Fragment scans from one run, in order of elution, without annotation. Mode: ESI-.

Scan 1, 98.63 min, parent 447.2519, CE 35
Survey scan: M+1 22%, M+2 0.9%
m/z 279.255 intensidad 999

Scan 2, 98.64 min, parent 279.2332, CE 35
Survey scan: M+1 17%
m/z 235.010 intensidad 111 | m/z 261.325 intensidad 999

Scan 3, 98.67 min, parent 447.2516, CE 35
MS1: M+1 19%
m/z 279.278 intensidad 999

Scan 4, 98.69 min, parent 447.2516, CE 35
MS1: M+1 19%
m/z 279.280 intensidad 376 | m/z 280.257 intensidad 999

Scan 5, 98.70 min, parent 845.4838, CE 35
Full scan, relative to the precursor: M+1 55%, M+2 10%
m/z 553.591 intensidad 86 | m/z 554.537 intensidad 130 | m/z 699.452 intensidad 192 | m/z 700.537 intensidad 999 | m/z 782.000 intensidad 94

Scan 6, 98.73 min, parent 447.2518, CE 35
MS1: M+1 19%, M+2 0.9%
m/z 279.279 intensidad 999 | m/z 430.720 intensidad 66 | m/z 431.382 intensidad 162

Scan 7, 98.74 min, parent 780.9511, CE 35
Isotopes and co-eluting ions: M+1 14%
m/z 269.081 intensidad 121 | m/z 280.926 intensidad 45 | m/z 326.895 intensidad 54 | m/z 330.929 intensidad 53 | m/z 381.054 intensidad 89 |
m/z 397.463 intensidad 45 | m/z 430.958 intensidad 72 | m/z 531.008 intensidad 46 | m/z 634.508 intensidad 80 | m/z 635.157 intensidad 56 |
m/z 660.497 intensidad 58 | m/z 696.588 intensidad 51 | m/z 707.436 intensidad 55 | m/z 734.475 intensidad 50 | m/z 736.676 intensidad 127 |
m/z 746.311 intensidad 47 | m/z 762.482 intensidad 999 | m/z 763.478 intensidad 102

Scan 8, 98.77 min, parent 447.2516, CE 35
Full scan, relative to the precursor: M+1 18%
m/z 279.264 intensidad 278 | m/z 280.289 intensidad 999 | m/z 431.093 intensidad 44

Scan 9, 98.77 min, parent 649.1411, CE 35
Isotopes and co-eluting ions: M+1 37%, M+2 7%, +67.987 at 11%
m/z 587.662 intensidad 51 | m/z 589.556 intensidad 105 | m/z 603.558 intensidad 142 | m/z 605.137 intensidad 999 | m/z 605.938 intensidad 75 |
m/z 630.581 intensidad 120 | m/z 631.566 intensidad 208

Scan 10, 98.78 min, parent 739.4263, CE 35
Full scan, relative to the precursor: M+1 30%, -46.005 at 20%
m/z 277.296 intensidad 73 | m/z 385.245 intensidad 59 | m/z 415.210 intensidad 85 | m/z 433.318 intensidad 50 | m/z 463.288 intensidad 87 |
m/z 521.006 intensidad 55 | m/z 567.256 intensidad 53 | m/z 588.188 intensidad 50 | m/z 593.442 intensidad 49 | m/z 615.193 intensidad 60 |
m/z 665.328 intensidad 79 | m/z 678.455 intensidad 58 | m/z 679.352 intensidad 119 | m/z 693.267 intensidad 999 | m/z 694.835 intensidad 98 |
m/z 718.868 intensidad 48 | m/z 720.626 intensidad 181 | m/z 721.415 intensidad 69

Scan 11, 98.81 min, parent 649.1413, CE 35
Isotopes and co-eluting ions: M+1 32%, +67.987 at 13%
m/z 291.320 intensidad 43 | m/z 481.106 intensidad 42 | m/z 563.203 intensidad 63 | m/z 567.289 intensidad 42 | m/z 574.257 intensidad 73 |
m/z 587.497 intensidad 149 | m/z 589.470 intensidad 61 | m/z 591.618 intensidad 70 | m/z 603.566 intensidad 222 | m/z 605.058 intensidad 999 |
m/z 605.748 intensidad 111 | m/z 630.681 intensidad 163 | m/z 631.696 intensidad 240 | m/z 633.631 intensidad 100

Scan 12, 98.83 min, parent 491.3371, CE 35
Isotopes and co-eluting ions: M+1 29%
m/z 313.362 intensidad 274 | m/z 447.321 intensidad 60 | m/z 473.445 intensidad 999

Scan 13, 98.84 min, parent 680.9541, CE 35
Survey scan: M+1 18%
m/z 335.237 intensidad 165 | m/z 369.197 intensidad 395 | m/z 430.976 intensidad 149 | m/z 522.791 intensidad 195 | m/z 525.529 intensidad 158 |
m/z 593.767 intensidad 266 | m/z 605.768 intensidad 303 | m/z 606.422 intensidad 167 | m/z 619.380 intensidad 306 | m/z 622.060 intensidad 157 |
m/z 634.727 intensidad 303 | m/z 636.159 intensidad 375 | m/z 637.431 intensidad 197 | m/z 644.685 intensidad 537 | m/z 645.415 intensidad 329 |
m/z 661.052 intensidad 264 | m/z 662.626 intensidad 999 | m/z 663.516 intensidad 469

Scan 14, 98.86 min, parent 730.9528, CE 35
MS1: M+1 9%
m/z 219.052 intensidad 803 | m/z 269.077 intensidad 617 | m/z 281.105 intensidad 511 | m/z 319.111 intensidad 505 | m/z 331.176 intensidad 759 |
m/z 347.298 intensidad 334 | m/z 381.142 intensidad 625 | m/z 430.950 intensidad 307 | m/z 476.562 intensidad 689 | m/z 530.990 intensidad 999 |
m/z 649.622 intensidad 278 | m/z 670.624 intensidad 341 | m/z 671.891 intensidad 463 | m/z 687.077 intensidad 271 | m/z 710.909 intensidad 504 |
m/z 712.546 intensidad 695 | m/z 713.499 intensidad 932 | m/z 715.480 intensidad 271

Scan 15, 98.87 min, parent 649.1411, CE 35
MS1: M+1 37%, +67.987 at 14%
m/z 435.361 intensidad 44 | m/z 478.074 intensidad 52 | m/z 485.142 intensidad 50 | m/z 559.779 intensidad 43 | m/z 587.689 intensidad 59 |
m/z 589.728 intensidad 94 | m/z 591.708 intensidad 139 | m/z 594.490 intensidad 45 | m/z 603.614 intensidad 85 | m/z 605.192 intensidad 999 |
m/z 630.763 intensidad 177 | m/z 631.679 intensidad 389

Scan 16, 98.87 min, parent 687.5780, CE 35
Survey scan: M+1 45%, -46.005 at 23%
m/z 605.715 intensidad 88 | m/z 641.582 intensidad 999 | m/z 642.869 intensidad 117 | m/z 643.520 intensidad 141 | m/z 669.373 intensidad 178 |
m/z 670.532 intensidad 62

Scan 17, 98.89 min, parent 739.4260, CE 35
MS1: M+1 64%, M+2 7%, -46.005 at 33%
m/z 275.027 intensidad 140 | m/z 277.283 intensidad 346 | m/z 433.449 intensidad 96 | m/z 535.215 intensidad 161 | m/z 586.756 intensidad 232 |
m/z 608.112 intensidad 101 | m/z 636.913 intensidad 96 | m/z 655.351 intensidad 127 | m/z 677.470 intensidad 202 | m/z 678.268 intensidad 113 |
m/z 679.504 intensidad 540 | m/z 680.560 intensidad 168 | m/z 681.572 intensidad 131 | m/z 693.137 intensidad 999 | m/z 695.046 intensidad 218 |
m/z 703.237 intensidad 167 | m/z 720.674 intensidad 289 | m/z 721.540 intensidad 302

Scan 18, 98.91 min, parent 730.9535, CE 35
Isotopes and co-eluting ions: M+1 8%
m/z 218.897 intensidad 180 | m/z 268.868 intensidad 155 | m/z 281.102 intensidad 540 | m/z 297.311 intensidad 161 | m/z 381.243 intensidad 404 |
m/z 531.157 intensidad 367 | m/z 559.261 intensidad 156 | m/z 642.471 intensidad 245 | m/z 669.231 intensidad 170 | m/z 673.367 intensidad 200 |
m/z 684.251 intensidad 382 | m/z 685.077 intensidad 161 | m/z 686.861 intensidad 330 | m/z 687.781 intensidad 244 | m/z 694.445 intensidad 190 |
m/z 711.082 intensidad 617 | m/z 712.307 intensidad 999 | m/z 713.552 intensidad 531

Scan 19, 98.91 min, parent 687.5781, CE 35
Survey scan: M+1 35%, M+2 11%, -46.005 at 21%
m/z 641.684 intensidad 999 | m/z 643.097 intensidad 213 | m/z 667.111 intensidad 61 | m/z 668.582 intensidad 41 | m/z 669.474 intensidad 61

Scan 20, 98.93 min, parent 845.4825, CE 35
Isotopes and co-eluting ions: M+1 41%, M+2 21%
m/z 553.569 intensidad 170 | m/z 699.565 intensidad 999 | m/z 780.946 intensidad 469

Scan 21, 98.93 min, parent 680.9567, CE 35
m/z 211.023 intensidad 139 | m/z 251.191 intensidad 337 | m/z 281.156 intensidad 215 | m/z 315.232 intensidad 162 | m/z 331.019 intensidad 230 |
m/z 379.165 intensidad 176 | m/z 417.401 intensidad 122 | m/z 580.791 intensidad 294 | m/z 592.239 intensidad 205 | m/z 621.432 intensidad 193 |
m/z 623.648 intensidad 160 | m/z 634.706 intensidad 155 | m/z 636.328 intensidad 958 | m/z 637.221 intensidad 551 | m/z 661.150 intensidad 130 |
m/z 661.863 intensidad 173 | m/z 662.695 intensidad 999 | m/z 663.744 intensidad 278

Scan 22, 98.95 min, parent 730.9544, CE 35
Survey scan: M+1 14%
m/z 268.897 intensidad 245 | m/z 281.084 intensidad 733 | m/z 331.123 intensidad 576 | m/z 381.017 intensidad 999 | m/z 384.274 intensidad 348 |
m/z 431.122 intensidad 295 | m/z 481.387 intensidad 433 | m/z 530.948 intensidad 356 | m/z 582.543 intensidad 338 | m/z 654.968 intensidad 221 |
m/z 672.471 intensidad 321 | m/z 684.402 intensidad 692 | m/z 685.504 intensidad 231 | m/z 686.395 intensidad 511 | m/z 710.875 intensidad 341 |
m/z 712.213 intensidad 412 | m/z 713.613 intensidad 967 | m/z 715.554 intensidad 326

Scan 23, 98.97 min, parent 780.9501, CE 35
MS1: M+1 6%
m/z 268.973 intensidad 117 | m/z 359.410 intensidad 83 | m/z 369.111 intensidad 63 | m/z 380.939 intensidad 105 | m/z 469.107 intensidad 69 |
m/z 566.652 intensidad 57 | m/z 608.766 intensidad 59 | m/z 630.948 intensidad 169 | m/z 638.388 intensidad 65 | m/z 660.244 intensidad 65 |
m/z 710.259 intensidad 62 | m/z 719.864 intensidad 59 | m/z 734.569 intensidad 76 | m/z 736.807 intensidad 180 | m/z 737.793 intensidad 111 |
m/z 746.509 intensidad 68 | m/z 762.624 intensidad 999 | m/z 764.095 intensidad 110

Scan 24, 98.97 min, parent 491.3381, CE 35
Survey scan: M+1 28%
m/z 313.253 intensidad 282 | m/z 447.445 intensidad 51 | m/z 473.432 intensidad 999

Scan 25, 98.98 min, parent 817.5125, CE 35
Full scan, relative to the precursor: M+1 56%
m/z 537.381 intensidad 999 | m/z 538.396 intensidad 159 | m/z 561.286 intensidad 478 | m/z 562.547 intensidad 78 | m/z 727.837 intensidad 54 |
m/z 730.662 intensidad 42 | m/z 731.642 intensidad 97 | m/z 737.481 intensidad 46 | m/z 743.271 intensidad 49 | m/z 755.854 intensidad 90 |
m/z 774.527 intensidad 42 | m/z 799.156 intensidad 99 | m/z 799.815 intensidad 183

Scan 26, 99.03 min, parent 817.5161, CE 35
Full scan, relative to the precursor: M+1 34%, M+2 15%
m/z 431.477 intensidad 50 | m/z 537.311 intensidad 999 | m/z 538.276 intensidad 142 | m/z 539.994 intensidad 45 | m/z 561.269 intensidad 881 |
m/z 562.277 intensidad 52 | m/z 644.678 intensidad 66 | m/z 661.712 intensidad 45 | m/z 689.581 intensidad 52 | m/z 727.308 intensidad 47 |
m/z 731.394 intensidad 87 | m/z 771.049 intensidad 72 | m/z 773.546 intensidad 41 | m/z 798.437 intensidad 96 | m/z 799.320 intensidad 60 |
m/z 799.929 intensidad 86

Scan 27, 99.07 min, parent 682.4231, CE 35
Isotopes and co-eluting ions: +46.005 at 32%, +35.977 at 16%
m/z 212.219 intensidad 440 | m/z 251.303 intensidad 967 | m/z 429.268 intensidad 574 | m/z 430.255 intensidad 218 | m/z 447.193 intensidad 426 |
m/z 448.370 intensidad 251 | m/z 486.818 intensidad 242 | m/z 549.776 intensidad 278 | m/z 605.750 intensidad 184 | m/z 621.331 intensidad 539 |
m/z 622.507 intensidad 375 | m/z 623.478 intensidad 376 | m/z 636.331 intensidad 315 | m/z 645.361 intensidad 282 | m/z 646.738 intensidad 185 |
m/z 648.675 intensidad 202 | m/z 663.540 intensidad 999 | m/z 664.392 intensidad 681

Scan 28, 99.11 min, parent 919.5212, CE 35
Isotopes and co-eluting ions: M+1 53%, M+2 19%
m/z 413.324 intensidad 46 | m/z 431.395 intensidad 75 | m/z 487.373 intensidad 137 | m/z 505.439 intensidad 124 | m/z 755.478 intensidad 73 |
m/z 773.415 intensidad 999

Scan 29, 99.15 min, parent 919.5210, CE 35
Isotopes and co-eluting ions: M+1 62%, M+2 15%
m/z 431.238 intensidad 107 | m/z 487.331 intensidad 82 | m/z 505.415 intensidad 195 | m/z 773.484 intensidad 999

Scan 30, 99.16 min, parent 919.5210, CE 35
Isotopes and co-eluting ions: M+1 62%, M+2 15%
m/z 432.511 intensidad 56 | m/z 487.426 intensidad 96 | m/z 488.363 intensidad 40 | m/z 505.332 intensidad 142 | m/z 506.409 intensidad 92 |
m/z 756.445 intensidad 53 | m/z 773.455 intensidad 211 | m/z 774.427 intensidad 999

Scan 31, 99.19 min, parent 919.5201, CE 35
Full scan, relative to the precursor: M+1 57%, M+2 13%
m/z 413.301 intensidad 73 | m/z 431.338 intensidad 72 | m/z 487.327 intensidad 92 | m/z 505.378 intensidad 161 | m/z 755.538 intensidad 62 |
m/z 773.456 intensidad 999

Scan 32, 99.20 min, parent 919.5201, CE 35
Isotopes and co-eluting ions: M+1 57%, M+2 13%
m/z 413.292 intensidad 45 | m/z 431.246 intensidad 76 | m/z 432.295 intensidad 40 | m/z 487.381 intensidad 55 | m/z 488.338 intensidad 71 |
m/z 505.363 intensidad 98 | m/z 506.359 intensidad 88 | m/z 756.440 intensidad 42 | m/z 773.419 intensidad 319 | m/z 774.414 intensidad 999

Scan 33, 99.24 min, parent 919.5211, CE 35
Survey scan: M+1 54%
m/z 431.214 intensidad 58 | m/z 432.390 intensidad 45 | m/z 487.310 intensidad 78 | m/z 488.409 intensidad 64 | m/z 505.347 intensidad 107 |
m/z 506.270 intensidad 125 | m/z 756.592 intensidad 69 | m/z 773.572 intensidad 282 | m/z 774.560 intensidad 999

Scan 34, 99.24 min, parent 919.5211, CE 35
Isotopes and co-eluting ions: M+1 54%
m/z 433.179 intensidad 59 | m/z 487.433 intensidad 44 | m/z 488.598 intensidad 64 | m/z 505.424 intensidad 41 | m/z 506.407 intensidad 69 |
m/z 507.365 intensidad 76 | m/z 757.479 intensidad 79 | m/z 773.774 intensidad 92 | m/z 774.574 intensidad 406 | m/z 775.474 intensidad 999

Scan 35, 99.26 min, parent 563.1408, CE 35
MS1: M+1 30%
m/z 269.044 intensidad 999 | m/z 431.273 intensidad 232 | m/z 443.115 intensidad 41 | m/z 519.315 intensidad 44 | m/z 545.560 intensidad 55

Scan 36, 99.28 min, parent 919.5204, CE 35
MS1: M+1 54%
m/z 415.268 intensidad 41 | m/z 431.396 intensidad 43 | m/z 432.328 intensidad 43 | m/z 488.382 intensidad 51 | m/z 489.401 intensidad 40 |
m/z 505.399 intensidad 66 | m/z 506.329 intensidad 103 | m/z 507.328 intensidad 75 | m/z 774.487 intensidad 320 | m/z 775.506 intensidad 999

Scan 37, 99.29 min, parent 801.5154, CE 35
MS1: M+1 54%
m/z 313.335 intensidad 145 | m/z 413.395 intensidad 541 | m/z 431.425 intensidad 280 | m/z 487.370 intensidad 917 | m/z 505.316 intensidad 999 |
m/z 727.557 intensidad 103

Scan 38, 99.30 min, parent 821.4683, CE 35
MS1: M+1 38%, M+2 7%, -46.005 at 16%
m/z 289.083 intensidad 418 | m/z 289.710 intensidad 186 | m/z 351.218 intensidad 149 | m/z 490.227 intensidad 209 | m/z 491.170 intensidad 145 |
m/z 525.190 intensidad 146 | m/z 543.329 intensidad 162 | m/z 562.192 intensidad 123 | m/z 591.799 intensidad 236 | m/z 676.727 intensidad 209 |
m/z 741.067 intensidad 178 | m/z 760.773 intensidad 144 | m/z 775.088 intensidad 999 | m/z 775.796 intensidad 370 | m/z 777.189 intensidad 538 |
m/z 787.798 intensidad 575 | m/z 802.886 intensidad 677 | m/z 803.830 intensidad 533

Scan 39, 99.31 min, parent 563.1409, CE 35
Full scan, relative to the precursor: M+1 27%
m/z 269.166 intensidad 999 | m/z 311.182 intensidad 40 | m/z 431.251 intensidad 211 | m/z 443.254 intensidad 49 | m/z 545.669 intensidad 55

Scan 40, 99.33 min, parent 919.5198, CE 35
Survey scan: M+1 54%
m/z 431.211 intensidad 46 | m/z 433.336 intensidad 46 | m/z 487.233 intensidad 55 | m/z 488.355 intensidad 69 | m/z 489.385 intensidad 59 |
m/z 505.286 intensidad 69 | m/z 506.280 intensidad 144 | m/z 507.451 intensidad 104 | m/z 773.634 intensidad 46 | m/z 774.459 intensidad 399 |
m/z 775.524 intensidad 999

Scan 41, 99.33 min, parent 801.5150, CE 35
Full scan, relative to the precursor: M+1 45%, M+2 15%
m/z 267.257 intensidad 42 | m/z 413.298 intensidad 449 | m/z 431.309 intensidad 265 | m/z 487.314 intensidad 999 | m/z 505.384 intensidad 986 |
m/z 727.487 intensidad 115

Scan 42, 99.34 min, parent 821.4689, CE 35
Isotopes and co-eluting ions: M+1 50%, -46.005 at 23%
m/z 235.078 intensidad 213 | m/z 249.270 intensidad 452 | m/z 253.128 intensidad 305 | m/z 271.259 intensidad 245 | m/z 289.234 intensidad 804 |
m/z 307.371 intensidad 431 | m/z 513.336 intensidad 214 | m/z 524.920 intensidad 280 | m/z 623.572 intensidad 183 | m/z 757.106 intensidad 914 |
m/z 759.886 intensidad 261 | m/z 760.624 intensidad 460 | m/z 775.226 intensidad 999 | m/z 777.795 intensidad 473 | m/z 784.927 intensidad 183 |
m/z 786.616 intensidad 230 | m/z 802.752 intensidad 519 | m/z 803.723 intensidad 427

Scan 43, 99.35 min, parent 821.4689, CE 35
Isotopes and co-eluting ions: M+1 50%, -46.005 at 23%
m/z 289.214 intensidad 450 | m/z 290.343 intensidad 302 | m/z 540.215 intensidad 164 | m/z 563.498 intensidad 176 | m/z 605.131 intensidad 211 |
m/z 731.343 intensidad 268 | m/z 750.276 intensidad 181 | m/z 758.044 intensidad 303 | m/z 760.897 intensidad 221 | m/z 762.198 intensidad 199 |
m/z 775.891 intensidad 999 | m/z 776.695 intensidad 309 | m/z 778.302 intensidad 430 | m/z 779.804 intensidad 165 | m/z 786.617 intensidad 824 |
m/z 788.800 intensidad 165 | m/z 803.693 intensidad 381 | m/z 804.687 intensidad 542

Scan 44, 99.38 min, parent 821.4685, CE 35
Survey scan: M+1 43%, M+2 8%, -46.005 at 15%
m/z 249.196 intensidad 295 | m/z 289.288 intensidad 917 | m/z 307.161 intensidad 180 | m/z 521.566 intensidad 116 | m/z 525.156 intensidad 336 |
m/z 540.153 intensidad 150 | m/z 605.759 intensidad 134 | m/z 746.739 intensidad 119 | m/z 747.830 intensidad 136 | m/z 757.386 intensidad 521 |
m/z 760.218 intensidad 230 | m/z 760.901 intensidad 125 | m/z 774.343 intensidad 157 | m/z 775.349 intensidad 999 | m/z 776.292 intensidad 123 |
m/z 777.529 intensidad 186 | m/z 786.779 intensidad 187 | m/z 803.253 intensidad 902

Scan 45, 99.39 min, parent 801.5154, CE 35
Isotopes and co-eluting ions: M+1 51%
m/z 313.370 intensidad 78 | m/z 413.366 intensidad 383 | m/z 431.325 intensidad 246 | m/z 487.395 intensidad 793 | m/z 505.415 intensidad 999 |
m/z 727.488 intensidad 40

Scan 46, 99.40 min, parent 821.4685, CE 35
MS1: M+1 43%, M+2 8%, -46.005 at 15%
m/z 289.165 intensidad 279 | m/z 336.881 intensidad 160 | m/z 486.102 intensidad 201 | m/z 508.140 intensidad 233 | m/z 526.225 intensidad 329 |
m/z 591.578 intensidad 194 | m/z 703.433 intensidad 268 | m/z 740.552 intensidad 150 | m/z 758.298 intensidad 215 | m/z 768.842 intensidad 167 |
m/z 775.366 intensidad 241 | m/z 776.466 intensidad 759 | m/z 777.797 intensidad 273 | m/z 786.126 intensidad 185 | m/z 786.748 intensidad 874 |
m/z 793.842 intensidad 211 | m/z 803.780 intensidad 154 | m/z 804.562 intensidad 999

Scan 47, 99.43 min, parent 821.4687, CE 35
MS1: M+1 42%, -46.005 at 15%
m/z 290.252 intensidad 530 | m/z 508.294 intensidad 282 | m/z 526.155 intensidad 276 | m/z 621.730 intensidad 250 | m/z 635.650 intensidad 276 |
m/z 704.896 intensidad 338 | m/z 706.507 intensidad 187 | m/z 734.807 intensidad 236 | m/z 758.028 intensidad 457 | m/z 761.754 intensidad 174 |
m/z 762.607 intensidad 445 | m/z 771.210 intensidad 182 | m/z 776.154 intensidad 975 | m/z 777.890 intensidad 253 | m/z 786.657 intensidad 999 |
m/z 791.898 intensidad 358 | m/z 803.772 intensidad 764 | m/z 804.523 intensidad 952

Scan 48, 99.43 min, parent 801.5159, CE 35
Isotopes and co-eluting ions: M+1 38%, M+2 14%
m/z 313.246 intensidad 95 | m/z 314.258 intensidad 82 | m/z 413.230 intensidad 434 | m/z 414.302 intensidad 264 | m/z 431.372 intensidad 228 |
m/z 432.311 intensidad 242 | m/z 487.385 intensidad 999 | m/z 488.421 intensidad 824 | m/z 505.314 intensidad 746 | m/z 506.234 intensidad 697 |
m/z 728.214 intensidad 101 | m/z 742.526 intensidad 180 | m/z 756.352 intensidad 77

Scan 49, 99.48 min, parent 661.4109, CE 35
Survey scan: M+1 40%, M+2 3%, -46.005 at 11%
m/z 255.281 intensidad 140 | m/z 339.417 intensidad 54 | m/z 481.359 intensidad 46 | m/z 533.599 intensidad 41 | m/z 539.246 intensidad 356 |
m/z 557.443 intensidad 45 | m/z 571.815 intensidad 47 | m/z 597.231 intensidad 160 | m/z 599.720 intensidad 131 | m/z 613.572 intensidad 53 |
m/z 614.775 intensidad 138 | m/z 615.420 intensidad 999 | m/z 617.479 intensidad 267 | m/z 643.426 intensidad 440 | m/z 644.625 intensidad 70

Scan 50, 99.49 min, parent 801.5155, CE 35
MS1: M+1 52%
m/z 313.250 intensidad 119 | m/z 314.389 intensidad 115 | m/z 413.304 intensidad 487 | m/z 414.423 intensidad 429 | m/z 431.297 intensidad 469 |
m/z 432.430 intensidad 616 | m/z 487.335 intensidad 957 | m/z 488.399 intensidad 941 | m/z 505.225 intensidad 999 | m/z 506.340 intensidad 884 |
m/z 709.648 intensidad 62 | m/z 727.792 intensidad 48 | m/z 728.687 intensidad 56 | m/z 734.620 intensidad 85 | m/z 742.272 intensidad 235 |
m/z 757.492 intensidad 49 | m/z 758.303 intensidad 62 | m/z 784.184 intensidad 54

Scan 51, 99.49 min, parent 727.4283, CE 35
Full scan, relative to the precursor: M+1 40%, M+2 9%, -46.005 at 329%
m/z 212.184 intensidad 58 | m/z 274.016 intensidad 58 | m/z 409.936 intensidad 126 | m/z 412.135 intensidad 87 | m/z 461.093 intensidad 117 |
m/z 568.615 intensidad 90 | m/z 578.422 intensidad 61 | m/z 643.443 intensidad 73 | m/z 654.182 intensidad 84 | m/z 660.512 intensidad 82 |
m/z 669.677 intensidad 81 | m/z 678.880 intensidad 117 | m/z 682.182 intensidad 999 | m/z 684.394 intensidad 140 | m/z 692.056 intensidad 76 |
m/z 709.595 intensidad 200 | m/z 710.522 intensidad 173 | m/z 711.693 intensidad 67

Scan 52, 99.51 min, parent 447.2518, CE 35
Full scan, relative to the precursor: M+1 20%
m/z 279.260 intensidad 999

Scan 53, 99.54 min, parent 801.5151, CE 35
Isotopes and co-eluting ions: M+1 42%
m/z 313.288 intensidad 107 | m/z 413.261 intensidad 408 | m/z 414.341 intensidad 246 | m/z 431.265 intensidad 200 | m/z 432.389 intensidad 173 |
m/z 487.285 intensidad 798 | m/z 488.286 intensidad 796 | m/z 505.318 intensidad 714 | m/z 506.401 intensidad 999 | m/z 727.738 intensidad 47 |
m/z 728.611 intensidad 62 | m/z 742.432 intensidad 185 | m/z 756.227 intensidad 61 | m/z 758.340 intensidad 56 | m/z 783.569 intensidad 40 |
m/z 784.195 intensidad 44 | m/z 787.330 intensidad 41

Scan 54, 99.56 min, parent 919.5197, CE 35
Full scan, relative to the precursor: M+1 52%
m/z 413.251 intensidad 65 | m/z 431.299 intensidad 76 | m/z 487.338 intensidad 104 | m/z 505.298 intensidad 189 | m/z 755.485 intensidad 57 |
m/z 773.413 intensidad 999

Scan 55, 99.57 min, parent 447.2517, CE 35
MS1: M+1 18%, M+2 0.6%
m/z 279.221 intensidad 999

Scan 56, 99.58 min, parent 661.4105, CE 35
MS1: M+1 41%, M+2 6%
m/z 461.485 intensidad 44 | m/z 481.539 intensidad 132 | m/z 539.278 intensidad 216 | m/z 577.184 intensidad 188 | m/z 579.281 intensidad 136 |
m/z 587.515 intensidad 45 | m/z 597.231 intensidad 204 | m/z 599.698 intensidad 168 | m/z 603.509 intensidad 40 | m/z 615.189 intensidad 999 |
m/z 616.659 intensidad 58 | m/z 617.524 intensidad 255 | m/z 641.083 intensidad 68 | m/z 642.929 intensidad 51 | m/z 643.637 intensidad 165 |
m/z 645.356 intensidad 76

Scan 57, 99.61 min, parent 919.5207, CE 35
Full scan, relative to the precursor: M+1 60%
m/z 413.293 intensidad 58 | m/z 431.300 intensidad 95 | m/z 487.463 intensidad 110 | m/z 505.289 intensidad 205 | m/z 755.462 intensidad 62 |
m/z 773.427 intensidad 999

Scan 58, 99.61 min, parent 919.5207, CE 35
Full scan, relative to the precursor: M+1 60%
m/z 413.252 intensidad 63 | m/z 431.380 intensidad 86 | m/z 432.251 intensidad 53 | m/z 487.326 intensidad 101 | m/z 488.427 intensidad 96 |
m/z 505.296 intensidad 147 | m/z 506.421 intensidad 122 | m/z 756.497 intensidad 81 | m/z 773.542 intensidad 423 | m/z 774.521 intensidad 999

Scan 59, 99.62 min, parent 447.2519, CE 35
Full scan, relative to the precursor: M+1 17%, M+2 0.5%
m/z 279.243 intensidad 999

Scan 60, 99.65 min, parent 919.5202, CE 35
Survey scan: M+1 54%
m/z 413.292 intensidad 63 | m/z 431.390 intensidad 84 | m/z 487.404 intensidad 100 | m/z 505.309 intensidad 179 | m/z 755.509 intensidad 51 |
m/z 773.436 intensidad 999

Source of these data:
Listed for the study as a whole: Petroselinum crispum, blank sample
Instrument: LTQ-FT (Thermo Fisher Scientific)
This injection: cultivar: Paramount; tissue: shoot; treatment: greenhouse grown; organism: Petroselinum crispum
Title: LC-MS analysis of parsley
